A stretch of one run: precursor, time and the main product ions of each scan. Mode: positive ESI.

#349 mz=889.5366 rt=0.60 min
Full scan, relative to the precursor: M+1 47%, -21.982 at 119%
strong (>30%): 385.291 505.255 889.535
weak (<5%): 386.296 390.320 407.267

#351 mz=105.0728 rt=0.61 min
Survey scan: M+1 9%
strong (>30%): 77.039
medium (5-30%): 40.058 41.006 42.955 45.955 46.065 47.967 51.024 52.068 53.038 62.015 65.041 66.046 78.054 79.063 80.099 81.036 103.062

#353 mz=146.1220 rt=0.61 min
strong (>30%): 43.055 44.050 86.100
medium (5-30%): 41.040 69.071

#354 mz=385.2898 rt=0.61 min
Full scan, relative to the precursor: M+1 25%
strong (>30%): 67.056 79.057 81.072 91.057 93.072 95.088 105.073 107.089 119.089
medium (5-30%): 57.035 69.071 77.040 117.073 121.104 129.072 131.090 133.105 145.107

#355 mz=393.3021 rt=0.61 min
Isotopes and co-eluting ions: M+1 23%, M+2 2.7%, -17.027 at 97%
strong (>30%): 376.274

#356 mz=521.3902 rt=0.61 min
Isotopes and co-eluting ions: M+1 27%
strong (>30%): 376.277
medium (5-30%): 146.122
weak (<5%): 86.100

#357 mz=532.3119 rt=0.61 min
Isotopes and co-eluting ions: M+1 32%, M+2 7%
strong (>30%): 146.122
medium (5-30%): 86.098 105.072 121.068 376.274
weak (<5%): 147.068 267.135 277.225 387.186 403.253 515.375

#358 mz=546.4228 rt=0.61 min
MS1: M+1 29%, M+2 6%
strong (>30%): 89.063 133.091 177.117 291.241 403.247 529.396
medium (5-30%): 45.035 71.087 85.104 87.046 121.068 146.121 165.096 209.125 221.143 247.216 335.275 546.426

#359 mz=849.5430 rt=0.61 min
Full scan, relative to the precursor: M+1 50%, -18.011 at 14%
strong (>30%): 385.288 849.542
medium (5-30%): 269.234 291.244 403.244 529.393 831.529
weak (<5%): 89.061 133.091 177.117 247.214 293.238 311.252 335.275 387.302

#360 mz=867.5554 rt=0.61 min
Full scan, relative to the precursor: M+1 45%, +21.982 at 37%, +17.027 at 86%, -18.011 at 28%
strong (>30%): 385.288
medium (5-30%): 867.562
weak (<5%): 311.255 695.527

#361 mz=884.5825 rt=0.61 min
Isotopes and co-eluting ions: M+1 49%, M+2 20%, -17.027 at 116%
strong (>30%): 385.288

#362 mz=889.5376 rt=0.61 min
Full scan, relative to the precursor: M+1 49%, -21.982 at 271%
strong (>30%): 385.288 889.543
medium (5-30%): 505.248
weak (<5%): 386.299 387.310 389.321 390.322

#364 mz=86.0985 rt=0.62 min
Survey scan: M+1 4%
strong (>30%): 41.040 41.918 42.037 43.018 44.015 54.000 56.053 57.061 58.995 68.053 70.031 73.943 77.972 82.047

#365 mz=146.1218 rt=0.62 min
strong (>30%): 43.055 44.050 69.071 86.098
medium (5-30%): 41.039
weak (<5%): 57.057 91.057

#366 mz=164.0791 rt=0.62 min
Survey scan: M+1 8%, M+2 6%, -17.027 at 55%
strong (>30%): 56.051 61.013
medium (5-30%): 87.029 88.040
weak (<5%): 84.046 104.054

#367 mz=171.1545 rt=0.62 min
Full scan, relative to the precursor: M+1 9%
strong (>30%): 46.066 55.055 61.013 72.046
medium (5-30%): 56.050 83.088 89.073
weak (<5%): 41.040 57.070 62.934 67.056 84.045 87.031 88.040 95.088 104.060 111.055

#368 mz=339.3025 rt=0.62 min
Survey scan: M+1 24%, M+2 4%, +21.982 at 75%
strong (>30%): 55.056 57.035 67.055 69.072 81.070 83.088 93.072 95.088 97.104 109.104 121.104
medium (5-30%): 43.056 71.089 79.057 107.091 111.082 135.119 339.304

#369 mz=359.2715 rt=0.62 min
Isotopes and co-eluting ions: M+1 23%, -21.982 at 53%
strong (>30%): 55.055 57.034 67.058 69.072 79.058 81.072 91.059 93.072 95.088 105.072 107.088 119.091 145.105 339.302
medium (5-30%): 77.038 83.087 109.106 121.107

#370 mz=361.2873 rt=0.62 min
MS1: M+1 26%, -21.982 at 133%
strong (>30%): 67.055 69.071 79.057 81.071 91.055 93.070 95.088 105.073 107.088 119.091 121.107 129.056
medium (5-30%): 55.057 57.036 97.065 109.104 131.091 133.101

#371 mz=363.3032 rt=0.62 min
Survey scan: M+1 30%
strong (>30%): 57.034 67.056 69.071 79.054 81.071 93.072 95.087 107.088 109.103 121.105 363.305
medium (5-30%): 55.055 83.087 91.058 105.073 123.123 131.086 135.122

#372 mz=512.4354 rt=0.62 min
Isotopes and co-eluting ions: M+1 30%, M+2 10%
strong (>30%): 89.061 133.093 177.115 327.213
medium (5-30%): 45.034 71.089 85.104 221.145 239.155 283.186 495.409
weak (<5%): 57.073 67.056 73.068 97.101 99.118 257.253 363.308

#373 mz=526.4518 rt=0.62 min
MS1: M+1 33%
strong (>30%): 89.063 133.089 177.115 327.216
medium (5-30%): 221.147 239.160 283.191 509.433
weak (<5%): 45.035 57.074 71.087 85.100 99.122 113.143 127.152 131.075 183.215 315.309

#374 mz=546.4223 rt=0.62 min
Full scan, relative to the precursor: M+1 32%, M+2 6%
strong (>30%): 71.086 89.063 133.091 165.100 177.119 291.244 403.253 529.393
medium (5-30%): 45.035 85.105 127.152 209.125 221.147 247.220 315.189 335.273 359.226 546.423

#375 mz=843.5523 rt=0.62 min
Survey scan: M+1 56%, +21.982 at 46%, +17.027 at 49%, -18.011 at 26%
strong (>30%): 843.552
medium (5-30%): 361.288 385.283 459.264 505.248
weak (<5%): 133.088 247.218 291.246 335.270 359.282 360.277 383.269 387.299 403.253 407.273 529.396 671.531 825.546

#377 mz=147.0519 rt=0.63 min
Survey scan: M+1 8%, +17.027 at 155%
strong (>30%): 44.981 58.998 61.012 64.927 72.005 87.031 91.054 92.061
medium (5-30%): 41.038 43.053 44.052 53.044 56.052 69.069 70.071 70.994 75.025 77.040

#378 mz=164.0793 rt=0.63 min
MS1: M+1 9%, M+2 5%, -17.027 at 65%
strong (>30%): 56.051 61.012
medium (5-30%): 87.028 88.042 104.056
weak (<5%): 44.980 60.046 84.045

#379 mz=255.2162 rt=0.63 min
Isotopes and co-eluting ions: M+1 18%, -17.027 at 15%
strong (>30%): 67.055 81.072 83.088 95.088 109.103
medium (5-30%): 55.056 56.050 61.012 69.071 79.057 93.071 97.104 123.119 175.155
weak (<5%): 85.066 119.091 121.104 133.104

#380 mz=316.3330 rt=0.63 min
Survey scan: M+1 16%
strong (>30%): 88.077 106.090 316.331
medium (5-30%): 57.071 70.066 71.086 85.104
weak (<5%): 41.038 43.055 95.088

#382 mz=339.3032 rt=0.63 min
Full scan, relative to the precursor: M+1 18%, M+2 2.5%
strong (>30%): 55.056 57.035 67.056 69.071 81.072 83.088 95.087 97.103 121.104
medium (5-30%): 41.038 43.055 71.086 79.055 93.072 107.088 109.103 135.119 339.304

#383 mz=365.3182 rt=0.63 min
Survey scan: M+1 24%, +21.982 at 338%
strong (>30%): 55.055 67.055 69.071 81.072 83.089 95.088 107.088 109.104 121.105
medium (5-30%): 57.072 71.087 79.055 93.070 97.101 123.124 135.124 149.136 339.296

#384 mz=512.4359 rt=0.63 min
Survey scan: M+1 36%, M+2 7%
strong (>30%): 89.061 133.091 327.216
medium (5-30%): 45.035 57.069 71.091 73.067 85.102 113.140 177.119 213.225 221.149 239.157 257.261 283.198 301.284 365.317 495.412

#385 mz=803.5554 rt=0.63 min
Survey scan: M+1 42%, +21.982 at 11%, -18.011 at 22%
strong (>30%): 339.302 385.283 803.558
medium (5-30%): 293.237 311.255 785.538
weak (<5%): 129.056 215.192 269.232 337.285 465.249 475.304

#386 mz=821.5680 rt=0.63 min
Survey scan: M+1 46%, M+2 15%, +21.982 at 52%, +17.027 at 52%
strong (>30%): 339.302 385.288
medium (5-30%): 311.247 821.565
weak (<5%): 337.285 649.543 803.566

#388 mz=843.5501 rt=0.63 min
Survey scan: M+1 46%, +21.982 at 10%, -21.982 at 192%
strong (>30%): 843.543
medium (5-30%): 339.304 385.288 459.267 505.257
weak (<5%): 311.250 337.290 340.304 359.277 361.288 387.304 390.308 407.273 457.257 506.253 507.268 649.546 825.526

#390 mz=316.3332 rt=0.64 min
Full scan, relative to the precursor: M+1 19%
strong (>30%): 88.080 106.090
medium (5-30%): 43.055 57.071 70.067 71.087 85.105
weak (<5%): 44.051

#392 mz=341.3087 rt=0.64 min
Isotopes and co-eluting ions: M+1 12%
strong (>30%): 55.056 56.057 57.036 67.057 69.072 70.074 71.087 79.057 81.071 83.088 84.094 95.087 96.093 97.107 98.105 107.053 109.104 341.306

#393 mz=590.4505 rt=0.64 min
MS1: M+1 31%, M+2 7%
strong (>30%): 89.063 133.089 177.119 291.246 573.420 590.449
medium (5-30%): 45.035 71.087 85.105 87.045 131.075 165.098 209.123 221.149 247.216 253.153 335.273 447.281

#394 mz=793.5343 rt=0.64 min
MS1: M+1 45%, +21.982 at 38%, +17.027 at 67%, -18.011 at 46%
strong (>30%): 311.272 385.288
medium (5-30%): 291.243 340.301 573.420 793.535
weak (<5%): 133.089 177.119 335.273 337.283 339.304 447.278 590.452 621.513

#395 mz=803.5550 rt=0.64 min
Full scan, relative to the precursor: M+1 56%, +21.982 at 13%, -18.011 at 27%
strong (>30%): 339.304 385.291 803.546
medium (5-30%): 311.269 475.307 785.546
weak (<5%): 269.243 293.247 337.285 367.272 793.550

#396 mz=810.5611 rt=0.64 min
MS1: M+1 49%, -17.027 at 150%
strong (>30%): 311.272 385.291
medium (5-30%): 339.302
weak (<5%): 337.283 621.506 803.542

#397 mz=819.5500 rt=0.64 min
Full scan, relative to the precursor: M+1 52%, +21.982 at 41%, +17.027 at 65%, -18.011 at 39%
strong (>30%): 311.272 337.285 385.291 819.548
medium (5-30%): 335.270 339.307 383.271 459.258 481.245 647.517
weak (<5%): 269.241 293.233 336.282 340.301 361.278 367.280 386.296 721.570

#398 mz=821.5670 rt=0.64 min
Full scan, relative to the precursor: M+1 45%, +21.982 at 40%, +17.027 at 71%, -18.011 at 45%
strong (>30%): 339.302 385.288
medium (5-30%): 337.290 821.565
weak (<5%): 293.240 311.242 649.553 819.544

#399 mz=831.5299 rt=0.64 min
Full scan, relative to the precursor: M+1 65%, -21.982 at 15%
strong (>30%): 831.525
medium (5-30%): 339.307 385.288 821.553
weak (<5%): 79.055 143.087 155.014 269.236 293.235 337.285 367.321 386.293 387.293 415.341 447.207 521.291 649.546 803.550

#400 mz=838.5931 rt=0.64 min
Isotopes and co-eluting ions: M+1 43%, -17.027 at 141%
strong (>30%): 339.302 385.288
medium (5-30%): 831.533
weak (<5%): 337.288

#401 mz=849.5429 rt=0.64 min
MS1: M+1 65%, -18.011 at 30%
strong (>30%): 339.299 385.288 849.542
medium (5-30%): 293.240 311.252 831.517
weak (<5%): 269.232 383.269 387.307 521.291

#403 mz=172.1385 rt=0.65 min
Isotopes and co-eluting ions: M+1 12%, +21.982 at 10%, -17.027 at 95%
strong (>30%): 67.057
medium (5-30%): 55.057 57.035 69.071 81.073 95.089 109.106
weak (<5%): 41.041 43.056 59.052 65.040 83.089 91.057 93.071

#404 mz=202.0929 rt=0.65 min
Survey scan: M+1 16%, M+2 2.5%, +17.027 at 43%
strong (>30%): 55.054 67.055 143.076 145.061 160.077
medium (5-30%): 57.035 59.052 65.041 81.074 91.059 109.106 115.060 117.061 130.072 132.047 142.069 144.049 170.063

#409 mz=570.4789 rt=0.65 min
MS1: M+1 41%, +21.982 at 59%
strong (>30%): 89.060 133.088 371.242
medium (5-30%): 45.036 55.057 57.038 69.073 71.087 83.087 85.104 95.091 97.107 177.123 221.154 227.212 265.177 440.359 553.456

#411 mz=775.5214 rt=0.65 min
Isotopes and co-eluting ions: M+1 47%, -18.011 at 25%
strong (>30%): 311.267 339.304 385.288
medium (5-30%): 291.239 447.266 617.452 634.484 757.516 775.515
weak (<5%): 129.059 133.088 135.119 177.111 237.225 269.232 293.235 335.273 491.304

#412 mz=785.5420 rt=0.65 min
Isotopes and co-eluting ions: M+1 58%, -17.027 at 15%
strong (>30%): 785.551
medium (5-30%): 311.265 385.286 475.307
weak (<5%): 59.051 67.057 133.101 155.013 267.216 285.255 286.248 293.235 339.302 386.299 447.201 529.312 757.508 775.523

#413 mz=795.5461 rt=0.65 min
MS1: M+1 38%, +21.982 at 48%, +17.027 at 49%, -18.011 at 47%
strong (>30%): 311.262 313.284 385.291 387.308 785.547 795.552
medium (5-30%): 269.239 293.235 295.253 312.275 337.291 339.294 359.272 386.288 431.235 457.251 459.252 623.526

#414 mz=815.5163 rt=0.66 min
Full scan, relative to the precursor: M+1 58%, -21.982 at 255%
strong (>30%): 505.251 815.527
medium (5-30%): 311.270 313.286 339.304 340.312 361.291 362.291 385.288 387.310 431.226 795.544
weak (<5%): 312.277 314.297 337.293 364.311 390.320 626.548

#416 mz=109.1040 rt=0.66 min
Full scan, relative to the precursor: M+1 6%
strong (>30%): 41.041 55.056 65.041 67.057 68.055 69.037 79.063 80.066 81.073 92.057 93.053
medium (5-30%): 40.052 41.905 45.945 50.023 53.021 53.911 54.036

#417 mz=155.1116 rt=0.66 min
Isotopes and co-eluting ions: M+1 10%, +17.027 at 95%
strong (>30%): 43.020 55.060 58.066 67.054 79.056 81.071 91.057 129.046
medium (5-30%): 41.045 57.055 68.027 69.058 95.072 112.875 128.071 131.041 141.074 150.058

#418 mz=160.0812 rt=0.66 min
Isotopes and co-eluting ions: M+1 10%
strong (>30%): 144.049 145.058
medium (5-30%): 55.056 84.085 117.060 118.072 160.079
weak (<5%): 58.057 67.054 69.010 85.056 86.007 99.025 100.040 115.045 131.051 132.088 133.089

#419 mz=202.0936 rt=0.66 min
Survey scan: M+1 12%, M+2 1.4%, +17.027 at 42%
strong (>30%): 130.068 142.067 143.077 145.056 160.081
medium (5-30%): 59.012 115.054 117.060 132.047 144.047 157.084 158.064 170.066
weak (<5%): 43.031 89.039 104.059 129.908 131.067

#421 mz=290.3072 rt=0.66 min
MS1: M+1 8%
strong (>30%): 106.090 288.303
medium (5-30%): 57.071 70.066 71.087 85.105 88.077 89.081 107.092 108.094 290.309
weak (<5%): 43.055 72.091 90.080

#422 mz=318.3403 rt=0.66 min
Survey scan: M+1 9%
strong (>30%): 106.091 318.339
medium (5-30%): 57.072 70.066 71.086 88.079 89.081 107.092 108.095 290.311
weak (<5%): 42.037 44.051 45.034 85.106 86.107 90.086 113.066 119.088

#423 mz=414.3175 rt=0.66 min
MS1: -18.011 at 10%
strong (>30%): 149.078 318.339 414.323
medium (5-30%): 69.071 78.043 88.079 93.075 95.087 105.077 106.087 107.091 119.089 121.102 132.049 133.106 150.082 152.110 242.199

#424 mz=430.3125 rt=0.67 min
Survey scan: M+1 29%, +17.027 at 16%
strong (>30%): 430.313
medium (5-30%): 67.057 79.057 81.073 93.072 95.091 105.070 107.084 108.082 109.057 110.067 119.086 121.102 132.086 138.095 221.124 252.175 412.303

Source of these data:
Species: Homo sapiens
MS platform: ABI Sciex 6600 TripleTOF
Run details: material: breast cancer cells; strain: MCF-7; genotype: YEATS8 knockdown; sample source: MCF-7 cell; chromatography: Reversed phase; ACQUITY UPLC BEH Amide (100 x 2.1mm,1.7um)
Data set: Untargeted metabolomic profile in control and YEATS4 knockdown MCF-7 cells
